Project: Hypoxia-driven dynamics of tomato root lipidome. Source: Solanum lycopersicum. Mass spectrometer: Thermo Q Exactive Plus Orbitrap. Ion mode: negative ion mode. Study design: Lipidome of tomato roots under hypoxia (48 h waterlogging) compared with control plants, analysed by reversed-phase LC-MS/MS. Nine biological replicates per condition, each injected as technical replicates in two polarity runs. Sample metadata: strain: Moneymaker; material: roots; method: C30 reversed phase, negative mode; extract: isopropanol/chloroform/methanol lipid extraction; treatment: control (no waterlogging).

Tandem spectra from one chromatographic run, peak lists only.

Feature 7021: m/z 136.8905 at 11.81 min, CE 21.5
(93.0331; 24)
(136.8905; 100)

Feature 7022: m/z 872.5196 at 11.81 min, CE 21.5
(60.9928; 2)
(98.9737; 1)
(100.9323; 14)
(115.9194; 39)
(136.8250; 1)
(158.9745; 100)
(359.3855; 2)
(412.9042; 2)
(653.6371; 1)

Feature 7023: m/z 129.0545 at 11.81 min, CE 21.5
(85.0280; 55)
(99.9243; 100)
(101.0157; 22)
(101.0222; 24)
(129.0547; 41)

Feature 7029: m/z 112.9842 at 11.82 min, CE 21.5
(59.0488; 1)
(68.9943; 100)
(112.9843; 10)

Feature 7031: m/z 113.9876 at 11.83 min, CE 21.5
(68.9942; 100)
(69.9976; 69)
(97.9299; 32)
(113.9879; 15)

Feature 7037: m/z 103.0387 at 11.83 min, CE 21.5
(57.0331; 100)
(59.0486; 21)
(99.9244; 17)
(100.9243; 49)
(103.0386; 48)

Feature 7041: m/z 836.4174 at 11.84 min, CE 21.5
(92.9377; 8)
(141.9596; 9)
(152.9951; 5)
(196.8936; 6)
(277.2175; 5)
(279.2334; 9)
(693.4492; 9)
(776.3748; 36)
(818.4124; 28)
(836.4182; 100)

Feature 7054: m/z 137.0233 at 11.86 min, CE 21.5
(61.9146; 11)
(93.0331; 100)
(108.0205; 13)
(119.8806; 12)
(137.0233; 87)

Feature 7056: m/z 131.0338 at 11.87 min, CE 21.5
(85.0644; 5)
(87.0437; 22)
(98.9377; 5)
(99.9244; 25)
(101.0809; 4)
(113.9249; 100)
(131.0334; 15)

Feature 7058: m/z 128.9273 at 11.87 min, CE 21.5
(51.8969; 21)
(71.0552; 61)
(71.0601; 57)
(71.0633; 40)
(84.9372; 33)
(85.0279; 79)
(99.9242; 100)
(101.0227; 41)
(125.1269; 21)

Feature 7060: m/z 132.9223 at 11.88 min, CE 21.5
(71.0552; 1)
(100.9322; 8)
(115.9194; 100)
(116.9195; 5)
(132.9222; 19)

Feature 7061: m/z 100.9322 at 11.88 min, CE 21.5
(99.9244; 29)
(100.9024; 1)
(100.9246; 24)
(100.9322; 100)
(100.9653; 1)

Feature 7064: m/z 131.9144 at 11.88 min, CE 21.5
(70.7495; 1)
(70.7538; 3)
(99.9243; 5)
(100.9321; 6)
(115.9193; 100)

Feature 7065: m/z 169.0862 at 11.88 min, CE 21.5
(54.9576; 6)
(71.0487; 10)
(80.0793; 7)
(97.0642; 8)
(125.0597; 12)
(125.0959; 100)
(169.0860; 55)

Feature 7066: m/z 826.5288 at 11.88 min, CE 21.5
(68.9942; 11)
(112.9842; 100)
(279.2319; 1)
(766.5364; 1)

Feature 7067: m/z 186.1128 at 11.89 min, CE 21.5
(53.9240; 3)
(60.8988; 3)
(123.9283; 4)
(125.0959; 64)
(142.8968; 14)
(158.8917; 23)
(168.1037; 4)
(186.1126; 100)

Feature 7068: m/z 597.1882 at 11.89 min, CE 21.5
(100.9321; 20)
(112.9847; 9)
(115.9195; 52)
(123.0378; 8)
(158.9746; 100)
(215.7818; 8)
(353.0349; 7)
(384.2127; 7)
(516.6047; 7)
(584.1524; 8)

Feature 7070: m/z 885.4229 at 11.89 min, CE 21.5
(196.0373; 21)
(214.0489; 18)
(270.9649; 15)
(288.9750; 11)
(533.1972; 33)
(535.2124; 30)
(551.2089; 12)
(577.1862; 100)
(579.2012; 66)
(793.4140; 48)

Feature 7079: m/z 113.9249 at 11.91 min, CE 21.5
(55.0519; 1)
(68.9942; 28)
(69.9976; 26)
(92.0604; 1)
(97.9299; 12)
(113.9249; 100)

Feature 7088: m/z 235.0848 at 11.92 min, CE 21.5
(59.8985; 20)
(89.9244; 28)
(90.9322; 60)
(102.9318; 40)
(113.8652; 22)
(145.0160; 100)
(146.9587; 63)
(165.0148; 19)

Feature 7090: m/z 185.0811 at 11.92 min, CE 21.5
(71.0555; 20)
(71.0606; 36)
(71.0641; 25)
(123.0803; 16)
(125.0958; 20)
(139.8896; 12)
(140.8988; 77)
(141.0910; 75)
(156.8938; 100)
(185.0810; 78)

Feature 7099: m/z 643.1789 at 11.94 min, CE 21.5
(100.9322; 21)
(106.1413; 3)
(115.9194; 47)
(158.9745; 100)
(227.2022; 4)
(279.2316; 3)
(281.9154; 3)
(363.1957; 6)
(517.5875; 4)

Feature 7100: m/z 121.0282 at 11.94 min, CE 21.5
(90.0352; 3)
(94.0285; 7)
(121.0282; 100)

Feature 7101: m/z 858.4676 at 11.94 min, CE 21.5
(100.9322; 31)
(115.9194; 73)
(144.9223; 100)
(144.9586; 10)
(162.8118; 1)
(164.9483; 1)
(231.1154; 1)
(338.3256; 2)
(456.5005; 1)
(595.3027; 2)

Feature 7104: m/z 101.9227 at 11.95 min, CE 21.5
(57.0330; 6)
(99.9244; 100)
(101.9227; 82)

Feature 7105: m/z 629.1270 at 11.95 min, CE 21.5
(54.0252; 15)
(55.0604; 14)
(100.9321; 29)
(115.9192; 98)
(144.8149; 15)
(144.9221; 100)
(185.8071; 17)
(214.7641; 17)
(360.9109; 17)

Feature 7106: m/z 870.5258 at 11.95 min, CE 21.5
(71.0584; 4)
(71.0631; 3)
(71.0661; 2)
(98.9377; 15)
(113.9249; 42)
(115.9191; 2)
(156.9800; 100)
(158.9743; 5)
(514.1526; 1)
(561.6299; 2)

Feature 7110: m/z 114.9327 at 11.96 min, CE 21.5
(68.9942; 9)
(71.0488; 2)
(89.0662; 1)
(97.9299; 11)
(99.9244; 80)
(114.9328; 100)

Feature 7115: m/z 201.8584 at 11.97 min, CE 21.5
(50.9216; 2)
(70.0331; 5)
(70.0373; 10)
(76.0891; 1)
(99.9244; 5)
(100.9244; 4)
(159.8931; 4)
(201.8586; 100)

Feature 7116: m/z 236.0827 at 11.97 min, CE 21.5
(85.8763; 8)
(91.9300; 24)
(103.9187; 32)
(107.9249; 14)
(133.9780; 12)
(174.0090; 26)
(176.0241; 58)
(178.0401; 100)
(190.9282; 12)
(236.0827; 24)

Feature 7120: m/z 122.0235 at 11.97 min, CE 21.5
(70.9141; 68)
(70.9173; 21)
(84.0297; 10)
(94.0284; 37)
(122.0234; 100)

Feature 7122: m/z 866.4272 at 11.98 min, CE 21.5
(71.0575; 13)
(71.0623; 9)
(71.0655; 9)
(71.0687; 4)
(364.2180; 6)
(526.6124; 5)
(687.3633; 5)
(830.4080; 6)
(848.4230; 24)
(866.4282; 100)

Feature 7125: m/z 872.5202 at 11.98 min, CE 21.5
(99.9240; 1)
(100.9322; 17)
(115.9194; 43)
(158.9745; 100)

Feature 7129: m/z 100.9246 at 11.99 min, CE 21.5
(70.0594; 12)
(100.9247; 100)

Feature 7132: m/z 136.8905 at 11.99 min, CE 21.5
(69.0328; 35)
(75.9111; 2)
(93.0332; 18)
(136.8905; 100)

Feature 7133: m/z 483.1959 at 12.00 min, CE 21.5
(100.9321; 21)
(115.9192; 46)
(158.9745; 100)

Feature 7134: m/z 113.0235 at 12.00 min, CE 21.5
(59.0488; 1)
(68.9942; 100)

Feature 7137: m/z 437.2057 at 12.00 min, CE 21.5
(50.0460; 5)
(65.0220; 5)
(68.9942; 11)
(69.8861; 58)
(112.9843; 100)
(152.0661; 6)
(224.1265; 5)
(228.1221; 5)
(238.2260; 5)

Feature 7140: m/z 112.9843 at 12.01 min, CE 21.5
(59.0487; 1)
(68.9943; 100)
(112.9843; 10)

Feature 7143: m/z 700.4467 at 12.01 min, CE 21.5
(100.9321; 17)
(107.8789; 1)
(115.9194; 42)
(158.9745; 100)
(277.2173; 2)
(278.2212; 5)
(279.2237; 2)
(371.7890; 1)
(622.4388; 1)
(628.3856; 1)

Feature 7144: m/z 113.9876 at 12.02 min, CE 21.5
(68.9942; 100)
(69.9976; 92)
(97.9299; 57)
(113.9875; 17)

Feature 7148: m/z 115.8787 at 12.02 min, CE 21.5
(99.9243; 100)
(115.8770; 5)

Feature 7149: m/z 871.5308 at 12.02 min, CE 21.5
(98.9378; 13)
(100.9323; 17)
(113.9249; 29)
(115.9194; 36)
(156.9800; 63)
(157.9834; 5)
(158.9744; 100)
(159.8929; 3)
(241.0115; 2)
(871.5370; 23)

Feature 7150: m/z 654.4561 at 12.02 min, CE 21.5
(68.9942; 12)
(71.0049; 5)
(112.9843; 100)
(134.0627; 2)
(224.0278; 1)
(266.7413; 2)
(326.6839; 1)
(383.1804; 1)
(574.6652; 2)

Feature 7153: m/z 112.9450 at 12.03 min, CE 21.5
(59.0487; 1)
(68.9942; 100)

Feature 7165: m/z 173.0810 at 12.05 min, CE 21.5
(59.0122; 8)
(99.9245; 20)
(111.0801; 40)
(115.9193; 19)
(116.9274; 24)
(127.1115; 7)
(129.0548; 4)
(129.0909; 6)
(162.8165; 4)
(173.0811; 100)

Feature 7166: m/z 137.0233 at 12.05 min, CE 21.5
(93.0329; 71)
(101.0561; 11)
(108.0205; 11)
(115.9999; 11)
(137.0234; 100)

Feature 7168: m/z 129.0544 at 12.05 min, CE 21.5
(84.9370; 19)
(85.0280; 35)
(90.0307; 14)
(99.9243; 100)
(115.9525; 13)
(129.0546; 19)

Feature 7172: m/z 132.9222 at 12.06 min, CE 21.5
(71.0559; 1)
(100.9321; 9)
(115.9194; 100)
(116.9195; 4)
(132.9222; 20)

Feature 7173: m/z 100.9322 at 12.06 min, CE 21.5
(99.9244; 25)
(100.9016; 1)
(100.9247; 20)
(100.9322; 100)
(100.9655; 1)

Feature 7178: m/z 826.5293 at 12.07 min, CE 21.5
(68.9942; 12)
(70.4741; 1)
(112.9843; 100)

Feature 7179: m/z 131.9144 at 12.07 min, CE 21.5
(99.9243; 7)
(100.9321; 6)
(115.9194; 100)

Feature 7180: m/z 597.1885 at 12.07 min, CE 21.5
(56.0621; 3)
(66.9437; 3)
(100.9323; 22)
(112.9842; 14)
(115.9192; 46)
(133.0512; 3)
(158.9745; 100)
(196.1495; 3)
(442.3879; 3)

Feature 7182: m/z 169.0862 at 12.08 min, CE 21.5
(55.9782; 6)
(97.0643; 9)
(125.0592; 11)
(125.0959; 100)
(169.0858; 55)

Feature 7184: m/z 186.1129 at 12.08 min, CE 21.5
(125.0958; 54)
(142.8968; 5)
(158.8921; 14)
(186.1127; 100)

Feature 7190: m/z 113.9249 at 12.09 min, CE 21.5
(68.9943; 22)
(69.9976; 18)
(97.9299; 12)
(113.9249; 100)

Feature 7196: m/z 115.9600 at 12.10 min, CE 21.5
(99.9243; 100)

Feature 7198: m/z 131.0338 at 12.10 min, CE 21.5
(66.0217; 3)
(85.0645; 8)
(87.0436; 19)
(98.9377; 6)
(99.9243; 24)
(113.0232; 3)
(113.9249; 100)
(131.0343; 5)

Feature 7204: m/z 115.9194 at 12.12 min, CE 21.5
(70.3008; 1)
(99.9243; 11)
(115.9194; 100)

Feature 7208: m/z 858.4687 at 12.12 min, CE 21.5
(99.9247; 1)
(100.9322; 29)
(115.9194; 83)
(116.9273; 1)
(142.9282; 1)
(144.9223; 100)
(144.9584; 10)
(158.9740; 1)
(606.1665; 1)
(832.5196; 1)

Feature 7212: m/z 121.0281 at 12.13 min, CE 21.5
(79.1089; 3)
(82.9088; 2)
(94.0283; 8)
(121.0282; 100)

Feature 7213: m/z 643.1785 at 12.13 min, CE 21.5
(70.0435; 30)
(100.9322; 25)
(115.9193; 44)
(158.9745; 100)
(227.2018; 4)
(243.0234; 3)
(363.1950; 4)
(521.2097; 3)
(602.0485; 3)

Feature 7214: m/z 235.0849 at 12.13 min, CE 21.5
(53.9474; 14)
(90.9318; 45)
(106.9267; 23)
(128.9844; 22)
(145.0155; 100)
(146.9584; 50)
(173.0101; 18)
(202.9390; 29)

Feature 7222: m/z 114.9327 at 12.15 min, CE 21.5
(52.9139; 1)
(67.9739; 1)
(68.9943; 10)
(92.0312; 1)
(97.9300; 11)
(99.9243; 84)
(114.9327; 100)

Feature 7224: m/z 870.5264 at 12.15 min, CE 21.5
(98.9378; 15)
(113.9249; 40)
(115.9195; 2)
(156.9800; 100)
(158.9748; 5)
(219.0908; 2)

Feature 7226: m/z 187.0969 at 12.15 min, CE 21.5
(59.0123; 6)
(99.9245; 3)
(125.0959; 52)
(126.0998; 3)
(142.8972; 8)
(143.8978; 9)
(158.8922; 10)
(159.8928; 13)
(169.0864; 5)
(187.0969; 100)

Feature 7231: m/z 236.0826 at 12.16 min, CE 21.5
(57.8920; 9)
(91.9300; 29)
(103.9188; 33)
(107.9247; 9)
(174.0089; 31)
(176.0247; 69)
(178.0400; 100)
(204.9387; 13)
(219.2759; 23)
(236.0826; 25)

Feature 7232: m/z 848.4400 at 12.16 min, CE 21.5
(70.0403; 2)
(134.8934; 100)
(351.1012; 3)
(393.4863; 3)
(620.3657; 3)
(634.2111; 3)

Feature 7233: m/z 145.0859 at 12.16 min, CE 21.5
(71.0587; 3)
(83.0487; 3)
(99.9243; 4)
(100.9322; 66)
(101.0594; 3)
(101.9323; 6)
(115.9194; 100)
(116.9195; 11)
(116.9272; 5)
(145.0854; 2)

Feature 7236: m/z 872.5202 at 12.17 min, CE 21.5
(99.9239; 1)
(100.9322; 18)
(115.9194; 42)
(158.9745; 100)

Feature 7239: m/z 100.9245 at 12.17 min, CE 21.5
(70.0563; 6)
(70.0607; 4)
(83.9293; 2)
(100.9247; 100)

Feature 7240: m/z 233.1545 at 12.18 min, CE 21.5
(61.0443; 1)
(83.0486; 1)
(167.0746; 1)
(188.9411; 2)
(233.1541; 100)

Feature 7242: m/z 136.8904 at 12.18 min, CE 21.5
(57.0858; 2)
(93.0332; 20)
(136.8905; 100)

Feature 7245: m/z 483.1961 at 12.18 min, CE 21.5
(70.9121; 14)
(70.9163; 24)
(100.9322; 21)
(112.9843; 11)
(115.9194; 63)
(120.8622; 7)
(158.9745; 100)
(203.8423; 8)
(212.8069; 6)
(220.7780; 6)

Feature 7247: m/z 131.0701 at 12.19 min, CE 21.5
(72.0650; 2)
(85.0645; 7)
(87.0436; 19)
(98.9373; 4)
(99.9244; 22)
(113.9249; 100)
(131.0702; 15)

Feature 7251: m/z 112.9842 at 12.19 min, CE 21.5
(59.0488; 1)
(68.9943; 100)
(112.9843; 9)

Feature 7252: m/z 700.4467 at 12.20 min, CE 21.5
(100.9322; 18)
(115.9194; 42)
(158.9745; 100)
(219.0795; 1)
(278.2208; 1)

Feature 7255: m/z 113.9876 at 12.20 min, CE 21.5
(57.0331; 2)
(63.8883; 2)
(68.9943; 100)
(69.9976; 87)
(97.9299; 48)
(113.9877; 15)

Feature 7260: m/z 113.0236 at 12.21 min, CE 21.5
(59.0488; 1)
(68.9942; 100)

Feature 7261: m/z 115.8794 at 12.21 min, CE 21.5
(99.9244; 100)

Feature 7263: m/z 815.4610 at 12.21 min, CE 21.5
(85.8627; 4)
(109.9245; 3)
(177.1575; 4)
(258.2891; 4)
(432.3012; 4)
(449.2335; 4)
(769.4556; 100)

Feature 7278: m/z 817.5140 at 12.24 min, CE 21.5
(81.0776; 1)
(190.8528; 1)
(272.0392; 1)
(284.2538; 1)
(520.8090; 1)
(556.8664; 1)
(771.4667; 1)
(805.4300; 1)
(815.5165; 1)
(817.5148; 100)

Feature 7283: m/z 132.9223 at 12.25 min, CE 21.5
(71.0524; 1)
(100.9322; 10)
(115.9194; 100)
(116.9196; 4)
(132.9222; 19)

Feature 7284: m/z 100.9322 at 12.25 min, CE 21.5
(99.9244; 24)
(100.8987; 1)
(100.9247; 20)
(100.9322; 100)

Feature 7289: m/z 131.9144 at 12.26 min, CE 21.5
(99.9244; 7)
(100.9322; 6)
(115.9194; 100)

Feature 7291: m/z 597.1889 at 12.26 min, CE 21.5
(100.9322; 24)
(112.9843; 14)
(115.9192; 40)
(158.9745; 100)
(165.2150; 4)
(195.9823; 4)
(215.1219; 4)

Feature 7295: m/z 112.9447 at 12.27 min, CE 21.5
(59.0488; 1)
(68.9943; 100)

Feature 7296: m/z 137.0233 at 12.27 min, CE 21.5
(93.0332; 95)
(108.0202; 19)
(137.0234; 100)

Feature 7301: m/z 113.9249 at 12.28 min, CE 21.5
(53.9733; 1)
(59.0486; 1)
(68.9943; 28)
(69.9976; 27)
(70.8807; 2)
(97.9299; 13)
(113.9249; 100)

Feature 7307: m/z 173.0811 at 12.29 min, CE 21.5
(57.9982; 4)
(59.0123; 11)
(99.9244; 23)
(100.9319; 7)
(111.0802; 53)
(115.9196; 18)
(116.9126; 4)
(116.9274; 17)
(129.8774; 10)
(173.0809; 100)

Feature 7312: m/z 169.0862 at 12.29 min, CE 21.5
(67.0087; 6)
(71.0488; 11)
(97.0647; 12)
(125.0593; 12)
(125.0961; 100)
(169.0862; 50)

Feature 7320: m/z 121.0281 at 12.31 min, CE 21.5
(84.0614; 3)
(94.0282; 4)
(100.9247; 4)
(121.0282; 100)

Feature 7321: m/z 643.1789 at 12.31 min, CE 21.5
(62.9051; 3)
(100.9321; 19)
(115.9194; 50)
(152.9944; 6)
(158.9745; 100)
(227.2013; 5)
(363.1952; 8)
(415.2263; 4)
(451.3797; 7)
(594.1977; 4)

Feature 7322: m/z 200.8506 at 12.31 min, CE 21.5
(99.9243; 100)
(156.8935; 14)

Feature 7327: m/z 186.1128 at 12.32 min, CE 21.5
(67.0362; 4)
(99.9245; 5)
(125.0958; 61)
(142.8970; 14)
(158.8922; 18)
(186.1128; 100)

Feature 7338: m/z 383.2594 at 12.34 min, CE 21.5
(57.0155; 2)
(383.2596; 100)

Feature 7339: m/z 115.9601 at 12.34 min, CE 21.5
(99.9244; 100)

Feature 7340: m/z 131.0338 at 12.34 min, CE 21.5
(58.0471; 3)
(85.0646; 5)
(87.0438; 17)
(92.0290; 3)
(98.9377; 8)
(99.9245; 32)
(100.9099; 3)
(113.9249; 100)
(131.0340; 8)

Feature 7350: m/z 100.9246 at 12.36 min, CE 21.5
(83.9294; 2)
(100.9247; 100)

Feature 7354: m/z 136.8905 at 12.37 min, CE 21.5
(93.0332; 16)
(97.2640; 3)
(97.2700; 4)
(136.8905; 100)

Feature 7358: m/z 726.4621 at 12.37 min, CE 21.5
(69.0637; 1)
(100.9321; 18)
(115.9194; 39)
(139.0710; 2)
(156.9791; 2)
(158.9744; 100)
(346.1419; 2)
(351.1447; 1)
(489.1663; 2)
(640.8179; 2)

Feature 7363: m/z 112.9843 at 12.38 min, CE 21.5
(68.9942; 100)
(70.4745; 2)
(112.9842; 9)

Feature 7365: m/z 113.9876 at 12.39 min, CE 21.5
(68.9943; 100)
(69.9976; 89)
(97.9299; 36)
(113.9877; 15)

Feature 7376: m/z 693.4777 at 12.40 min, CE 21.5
(78.9576; 39)
(152.9948; 70)
(227.2012; 93)
(255.2325; 42)
(277.2172; 84)
(279.2329; 100)
(413.2104; 92)
(415.2264; 91)
(431.2202; 39)
(433.2352; 35)

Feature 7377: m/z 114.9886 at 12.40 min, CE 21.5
(68.9943; 13)
(71.0489; 1)
(71.0583; 3)
(71.0624; 2)
(71.0655; 1)
(97.9299; 11)
(99.9244; 100)
(114.9883; 2)

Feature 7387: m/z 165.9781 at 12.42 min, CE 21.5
(65.0419; 1)
(121.0198; 1)
(165.9781; 100)

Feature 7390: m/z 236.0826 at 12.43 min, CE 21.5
(62.9235; 9)
(79.0747; 10)
(91.9298; 27)
(103.9185; 32)
(107.9248; 11)
(145.9292; 14)
(174.0084; 25)
(176.0246; 86)
(178.0398; 100)
(236.0827; 24)

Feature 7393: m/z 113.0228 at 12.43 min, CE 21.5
(59.0487; 1)
(68.9943; 100)

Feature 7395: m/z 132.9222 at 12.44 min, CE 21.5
(71.0535; 2)
(100.9321; 7)
(115.9194; 100)
(116.9194; 4)
(132.9222; 18)

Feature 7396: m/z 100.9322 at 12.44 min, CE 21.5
(99.9243; 28)
(100.8986; 1)
(100.9246; 24)
(100.9322; 100)

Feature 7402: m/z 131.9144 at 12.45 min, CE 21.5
(99.9244; 7)
(100.9323; 5)
(115.9194; 100)

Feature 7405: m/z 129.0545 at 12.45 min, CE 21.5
(84.9839; 28)
(85.0281; 77)
(99.9245; 100)
(101.0229; 48)
(129.0547; 45)

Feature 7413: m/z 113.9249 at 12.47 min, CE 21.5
(68.9943; 47)
(69.9976; 46)
(70.0285; 2)
(82.0003; 1)
(97.9298; 13)
(113.9249; 100)

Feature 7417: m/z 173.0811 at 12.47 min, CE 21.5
(59.0123; 7)
(82.9036; 4)
(99.9243; 11)
(111.0802; 55)
(115.9191; 13)
(116.9271; 18)
(129.0904; 5)
(173.0811; 100)

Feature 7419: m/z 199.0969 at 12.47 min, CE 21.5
(50.9902; 15)
(63.9541; 16)
(96.9249; 39)
(110.9416; 20)
(135.0766; 17)
(152.9151; 18)
(155.1071; 71)
(156.8937; 57)
(166.8896; 24)
(199.0970; 100)

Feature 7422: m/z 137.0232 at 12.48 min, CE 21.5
(71.0545; 15)
(71.0596; 31)
(71.0632; 20)
(71.0665; 10)
(93.0332; 100)
(137.0235; 76)

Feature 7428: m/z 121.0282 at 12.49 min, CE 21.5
(50.9381; 3)
(94.0285; 4)
(99.0928; 4)
(121.0282; 100)

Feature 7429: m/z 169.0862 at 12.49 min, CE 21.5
(71.0488; 12)
(95.1018; 7)
(125.0959; 100)
(169.0863; 50)
